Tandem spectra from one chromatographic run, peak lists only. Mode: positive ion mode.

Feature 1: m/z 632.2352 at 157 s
70-100%: 264.1237
30-70%: 632.2332
10-30%: 265.1253
0-10%: 204.0695 205.0743 207.0632 220.0958 246.1125

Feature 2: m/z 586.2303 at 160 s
70-100%: 380.1711 586.2349
30-70%: 207.0647
10-30%: 147.0416 175.0408 218.1178 381.1749
0-10%: 110.1225 113.0113 143.0637 158.0154 177.0531 178.0569 185.0593 187.1108 198.0898 208.0671 219.1280 223.0643 226.0087 228.1063 229.0942 255.1282 289.0776 293.0788 317.0945 326.1346 348.0795 391.9646 409.0747 483.9512 497.1459 509.6564 557.1390 560.1531 584.2791

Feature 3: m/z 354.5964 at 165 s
70-100%: 334.0844 343.0871
30-70%: 303.0834 325.0724
10-30%: 85.0284 97.0232 140.9866 153.0180 154.0186 177.0557 187.0395 192.0111 196.0314 203.0309 207.0655 219.0166 222.1858 226.9631 234.9939 243.0233 243.0518 244.0473 260.0320 276.8719 277.9415 301.0752 304.0201 304.0894 305.0786 325.1173 326.0085 331.0941 335.2353 337.1024 339.4120 344.0191

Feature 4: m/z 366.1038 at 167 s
70-100%: 334.0820 343.0871
30-70%: 303.0887 325.0764
10-30%: 153.0192 177.0563 207.0649 237.0288
0-10%: 85.0271 98.9759 129.0528 143.0033 149.0616 152.9906 154.0242 175.0370 177.0096 178.0605 179.0300 195.0195 201.0095 203.0221 219.0205 228.0291 233.0169 261.0543 269.0365 291.0343 301.0734 304.0899 326.0820 334.0317 335.0840 336.0750 351.1081 359.0395

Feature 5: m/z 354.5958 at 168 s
70-100%: 303.0875 325.0821 334.0841 343.0867
30-70%: 177.0542 201.0541 301.0713
10-30%: 89.0449 111.0446 116.9621 124.9932 125.0913 153.0152 158.9996 161.0131 161.0959 175.0336 176.0856 179.0396 207.0673 215.0583 219.0170 228.0443 237.0294 251.9321 255.0602 257.0820 265.0182 273.0387 302.0768 305.0918 325.2215 326.0787 334.0147 345.0695 349.0527

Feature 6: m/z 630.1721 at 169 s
70-100%: 303.0880
30-70%: 449.1427 630.1700
10-30%: 129.0543 153.0193 177.0541 207.0713 301.0675 304.0910 345.1692 465.1431 466.1385 476.1158 611.1976
0-10%: 85.0268 127.0403 137.0592 160.0770 175.0429 179.0362 190.0520 195.0176 219.0278 263.1064 305.0955 325.0762 331.1014 346.1066 359.0506 375.0440 377.0564 431.1459 432.1373 450.1493 544.1218 628.2434

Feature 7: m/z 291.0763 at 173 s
70-100%: 222.0297
30-70%: 140.0007 204.0171 251.0702
10-30%: 176.0258 186.0082 201.0580 202.0383 229.0854 233.0479 234.0682 235.0835 239.8237 240.0400 246.1366 269.0842 273.1395 283.1338
0-10%: 147.1267 158.0096 177.9936 194.0725 196.0522 202.0563 206.0127 220.0406 222.7678 223.0433 224.0296 239.0701 251.0083 256.0602 265.0593 275.0698 276.0845 278.0615

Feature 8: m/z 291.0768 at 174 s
70-100%: 222.0279 251.0708
30-70%: 140.0019 200.0347 204.0203 240.0426 250.0606 269.0781
10-30%: 98.9759 105.0398 149.0558 158.0162 158.0352 159.0108 160.9905 163.0349 176.0208 181.0399 186.0025 191.0177 191.0802 201.1626 205.0097 205.0600 205.1622 211.0640 227.0132 227.0568 228.9441 230.0945 233.0598 253.0923 262.9501 265.0840 278.0608 281.0751

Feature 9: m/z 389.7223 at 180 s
70-100%: 389.7227
10-30%: 185.1043 375.7255
0-10%: 86.0965 141.1087 160.1000 167.0706 175.0424 187.0897 194.1324 195.1120 207.0682 219.0078 225.0840 235.1377 237.1376 254.1656 290.2767 305.2145 305.6786 320.0200 327.1727 334.1940 340.7080 341.2053 349.1438 351.2100 354.2051 354.7065 367.0867 367.3372 369.1690 376.2327 381.2071

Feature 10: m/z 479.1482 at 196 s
70-100%: 251.0702
10-30%: 121.1058 161.0961 175.0365 177.1645 351.0903 458.1145
0-10%: 95.0890 99.0416 107.0866 108.0935 123.1191 135.0838 137.1392 157.1079 177.0526 179.0730 199.0358 252.0749 259.0318 269.0987 270.0821 279.0547 281.0959 285.0641 286.0721 295.0643 303.0545 318.0876 318.1084 319.1078 367.1151 373.0939 393.1227 434.8391 434.9911

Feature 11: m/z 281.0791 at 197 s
70-100%: 281.0822
10-30%: 217.1637 228.9313 250.1012 267.0799
0-10%: 107.0857 124.9888 134.9454 159.0791 164.9906 225.2217 251.0852

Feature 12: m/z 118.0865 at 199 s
70-100%: 118.0869
0-10%: 108.0211

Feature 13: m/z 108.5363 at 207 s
70-100%: 98.5121
10-30%: 86.5022 97.5143 106.0798
0-10%: 95.5121 96.0062 97.6418

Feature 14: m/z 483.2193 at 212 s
70-100%: 483.2242
30-70%: 441.1577
10-30%: 251.0966 252.0756 253.0760 253.1028 297.1123 325.1086 442.1533 465.2139
0-10%: 131.0516 159.0811 179.1760 227.0502 231.0515 236.0975 247.0507 251.0648 253.1461 259.0935 260.8900 263.1018 269.0694 284.0705 293.0873 307.0941 315.0825 416.2029 421.2253 423.1343 427.2264 438.1588 439.2323 441.2302 469.1449 481.1942

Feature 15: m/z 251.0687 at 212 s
70-100%: 251.0715
30-70%: 123.0419
10-30%: 95.0838 121.0890 161.0599 170.9653 179.0445 179.1842 182.9292 187.1446 195.0161 207.0149 209.0239 227.9520 234.9447 242.9339 243.0211 244.9939
0-10%: 109.1031 149.1325 177.1548 191.0248 215.0225 216.9393 229.9989 247.0359

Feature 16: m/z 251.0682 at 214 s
70-100%: 251.0700
10-30%: 123.0384 147.0680 172.9681 234.9568
0-10%: 137.0581 140.9760 143.1161 209.0761 219.0594 225.9957 229.0933 237.0323 240.1131 246.9648 248.0038 248.1959

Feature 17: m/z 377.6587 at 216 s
70-100%: 377.6588
10-30%: 368.6548
0-10%: 120.0836 177.1050 183.0614 184.0702 213.7837 214.0891 223.0871 226.0792 227.0731 249.0754 255.1074 259.1112 262.1103 268.0714 296.1416 302.1252 311.1273 333.1228 334.1349 336.6535 339.6577 343.1292 346.1068 348.1482 348.6545 349.6575 354.1480 354.6546 355.1576 355.6600 360.6767 362.6536 363.1606 369.1566

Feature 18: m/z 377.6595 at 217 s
70-100%: 377.6591
10-30%: 368.6552
0-10%: 143.0093 173.0695 184.0721 190.0672 197.0150 211.1098 221.9232 230.0096 242.0415 259.0891 266.1075 268.1037 274.1133 290.1259 292.0918 305.1408 308.1517 316.1226 320.2719 338.6503 339.6522 347.1350 347.6520 348.1490 354.1440 354.6556 355.1645 356.1535 358.8789 360.1587 362.6560 363.1655 368.4103 369.1531

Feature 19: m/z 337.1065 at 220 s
70-100%: 337.1072
10-30%: 294.9200
0-10%: 119.0551 131.0500 137.0607 149.0622 203.0347 206.9978 207.0775 211.0774 213.0377 217.0492 219.0734 230.9219 261.0599 261.9720 268.1044 272.0936 282.1583 283.0976 288.8630 293.0780 295.0299 296.0808 296.9142 297.9127 299.0406 305.0609 308.9068 312.9173 314.1061 318.2791 321.0650 330.0362 330.9302 335.2265

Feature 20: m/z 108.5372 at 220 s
70-100%: 87.0023 96.0110
30-70%: 77.9612
10-30%: 95.0016

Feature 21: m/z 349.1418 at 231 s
70-100%: 349.1380
10-30%: 200.0769 279.1418 320.0737
0-10%: 114.0651 142.9989 167.1088 177.0516 203.0648 205.1234 213.1291 213.1505 214.9221 234.9021 256.8793 290.9771 300.8936 305.8634 306.0801 327.9471 328.1011 329.8639 331.0538 336.8932 341.1350 347.0744

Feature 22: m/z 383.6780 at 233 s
70-100%: 383.6772
10-30%: 374.6715
0-10%: 107.0498 120.0787 148.0525 165.0394 183.0580 193.0583 194.0814 194.1188 210.1581 215.0725 229.0884 231.0742 239.1187 250.9357 254.1141 255.1033 277.0442 290.8898 305.0879 312.1338 312.6689 313.1314 314.1538 321.1564 326.1646 340.1788 340.6664 355.8621 358.1848 361.1668 363.8303 368.6693 369.1684 375.1737

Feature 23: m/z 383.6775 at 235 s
70-100%: 383.6779
10-30%: 374.6724
0-10%: 107.0486 136.0742 195.0400 218.0997 225.1271 226.0947 231.1004 239.1034 274.1416 288.1479 298.1387 303.1111 306.1459 310.1272 312.1415 313.1390 319.1158 322.1516 326.1515 332.1663 354.6766 355.1763 360.6747 361.1732 361.6742 365.6656 368.6711 369.1723 369.6784 370.1777 370.6846 375.1766 375.6783 376.6852

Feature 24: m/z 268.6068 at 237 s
70-100%: 244.0637
30-70%: 177.0565 216.9718 260.0997 265.1534 267.0984
10-30%: 98.0629 145.0282 150.9832 184.0437 185.9697 187.0618 198.1048 209.1117 215.0248 216.0886 232.8254 235.1172 239.0749 246.1126 248.1243 249.1170 249.1410 257.0617 266.0716 266.9084
0-10%: 180.0360 194.0804 240.0574 242.0773

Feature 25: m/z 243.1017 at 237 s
70-100%: 189.0551
10-30%: 131.0525 153.0689 157.0691 159.0396 165.0722 167.0404 175.0120 175.0487 187.0350 198.0030 202.9575 203.0636 210.0760 211.0762 212.0789 213.0492 219.0666 227.0759 229.0386 230.0196 231.7825
0-10%: 178.9759 189.0233 215.0630 229.0781

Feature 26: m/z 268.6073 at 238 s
70-100%: 244.0640
30-70%: 177.0584 199.9656 245.0773 260.0915 264.2020 265.1516
10-30%: 84.9612 99.0610 118.0348 137.0597 138.8795 139.1052 175.9983 178.9727 188.9718 201.0420 209.0442 210.9478 216.9706 220.9377 221.9798 230.0204 245.2901 248.1368 249.1301 250.9435 257.0662 258.0733 267.0540 267.0985

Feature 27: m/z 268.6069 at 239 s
70-100%: 177.0560 267.0967
30-70%: 83.0091 152.9483 167.0646 170.9652 178.0612 194.0706 217.0404 220.0945 236.9151 242.9469 245.0754 247.0111
10-30%: 150.0615 196.9411 201.0322 210.0867 239.0698 246.1483 257.0700

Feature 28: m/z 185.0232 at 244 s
70-100%: 152.0316 161.0370
30-70%: 133.0183 133.9826 155.0856 157.0677 158.0463 164.9614 166.9615 170.0414 174.9442 174.9704 176.9849 179.0493
10-30%: 102.9698 135.9476 139.1329 156.0894 162.9710 169.9429 178.9983 180.9815 181.0051 182.0500 183.0784

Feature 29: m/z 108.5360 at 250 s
70-100%: 87.0040
30-70%: 79.0044
10-30%: 87.0316

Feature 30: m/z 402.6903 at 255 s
70-100%: 402.6908
10-30%: 130.0650
0-10%: 86.0951 131.0712 170.0587 171.0590 180.0792 188.0357 227.0983 230.0903 231.1041 247.1284 253.1296 254.1196 256.0974 275.1096 306.1359 310.1105 324.1622 324.6682 331.1532 339.0625 339.1559 340.1641 353.1647 353.6562 367.1700 371.1138 379.6890 388.6975 394.1906 395.2113

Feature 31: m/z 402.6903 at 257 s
70-100%: 402.6899
10-30%: 130.0656
0-10%: 131.0686 142.0789 152.9510 159.0924 194.0196 211.0984 223.0719 226.1138 232.0930 237.1017 254.1083 260.1261 263.1138 266.1199 273.0914 282.1188 284.0911 285.1248 312.1238 323.1639 331.1537 332.6529 338.1593 339.1576 347.6765 358.1590 359.9047 360.1785 363.1094 367.1630 380.1361 380.1710 388.6915 399.1553

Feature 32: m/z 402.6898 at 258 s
70-100%: 402.6916
30-70%: 130.0664
10-30%: 300.0853 313.0351
0-10%: 106.8649 108.8699 163.0041 170.9610 187.0797 190.0480 232.9371 241.0923 247.0475 249.1173 259.9315 266.0649 287.0522 290.0174 300.1291 307.8775 308.1017 312.1071 344.6603 345.0042 345.2329 349.0711 350.0503 353.6777 356.9369 357.0576 359.8521 360.1876 367.3169 371.4590 374.9471 395.6882

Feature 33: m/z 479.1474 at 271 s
70-100%: 251.0702
10-30%: 167.0868 250.9744 251.0294 252.0736 292.0810
0-10%: 132.0927 165.0877 217.1170 229.0468 245.1092 253.0668 259.1016 265.0041 267.0605 269.0651 269.1021 272.0508 304.9032 321.0583 350.9023 367.2448 367.6579 371.1133 372.7062 374.8059 375.2202 390.1487 399.0091 407.2108 411.0143 417.1472 440.9420 445.1165 451.0338 452.8429

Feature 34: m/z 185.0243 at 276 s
70-100%: 170.0418
30-70%: 133.9833 179.0464
10-30%: 86.0628 125.9852 142.9412 142.9862 155.0931 161.0317 162.0505 166.0813 167.1494 168.0592 173.8205 173.9798 178.9749 180.0503 182.0553
0-10%: 93.0706 157.0580 174.0830 175.9740 181.0540

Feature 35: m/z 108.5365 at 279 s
70-100%: 98.5120
10-30%: 77.9967
0-10%: 74.9470 77.0031

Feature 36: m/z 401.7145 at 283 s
70-100%: 401.7109
10-30%: 86.0973 144.0854 151.0460 320.0971 374.9495 385.2480 387.7182 388.2253 390.1122
0-10%: 159.0841 169.0969 194.0926 227.1577 227.1730 244.9693 245.0724 256.1459 284.0800 288.1597 309.1711 311.1509 312.8406 331.1593 331.1795 335.1208 351.1331 352.7014 365.7182 365.9510 373.1638 381.0775 391.1898 394.2044 396.8458 397.2239

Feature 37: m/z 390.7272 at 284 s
70-100%: 86.0962
10-30%: 87.0991 130.0641 143.0805 155.0606 157.0632 158.9609 159.0923 166.0497 169.1032 185.1293 187.0871 256.1439 257.1398 284.0956 284.1436 285.1646 286.1179 297.1580 298.1745 301.1706 320.6909 326.6999 330.9013 334.1774 334.6927 341.1584 349.1349 354.8923 355.2127 370.9321 384.2271
0-10%: 143.0520 160.9986 182.0936 197.0644

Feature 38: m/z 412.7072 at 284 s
70-100%: 410.1996
30-70%: 410.7033
10-30%: 412.7067
0-10%: 130.0650 332.1784 396.7063 411.2043

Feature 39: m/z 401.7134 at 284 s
70-100%: 401.7152
30-70%: 86.0959
10-30%: 130.0613 131.0686 137.0222 143.0848 149.0605 170.0598 174.0628 199.1799 200.1038 273.1490 284.1384 287.6849 292.1962 310.0591 314.6795 314.8781 323.6723 324.1762 330.6553 331.1568 332.8806 335.1178 338.2628 339.1971 343.0204 355.1994 356.8810 376.8532 380.0744 384.1595 387.7158 388.2287 396.0619 400.1806

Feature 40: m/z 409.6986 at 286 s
70-100%: 409.6980
10-30%: 130.0644
0-10%: 154.0434 169.9713 170.0635 204.0683 220.0589 253.1081 254.1263 279.1371 291.1107 314.1363 332.1670 336.8764 351.6741 351.8982 354.8817 355.8863 360.1798 365.1928 367.0433 368.1315 368.8903 370.8746 370.9107 374.1822 380.1031 387.0439 387.1385 388.8906 395.7006 400.6856 402.6989 403.1669 406.1827 408.0992

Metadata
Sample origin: Citrus sinensis
Instrument: maXis 4G
Study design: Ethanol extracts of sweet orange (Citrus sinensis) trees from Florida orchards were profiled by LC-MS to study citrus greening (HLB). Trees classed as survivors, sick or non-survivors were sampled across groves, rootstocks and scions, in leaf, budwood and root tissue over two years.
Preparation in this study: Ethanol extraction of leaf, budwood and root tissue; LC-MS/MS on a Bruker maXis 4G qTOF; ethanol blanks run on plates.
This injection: disease rating: 4; extract: ethanol; material: Budwood; setting: orchard grove; strain: Parson Brown scion; genotype: rootstock Sour Orange; health: Sick
Data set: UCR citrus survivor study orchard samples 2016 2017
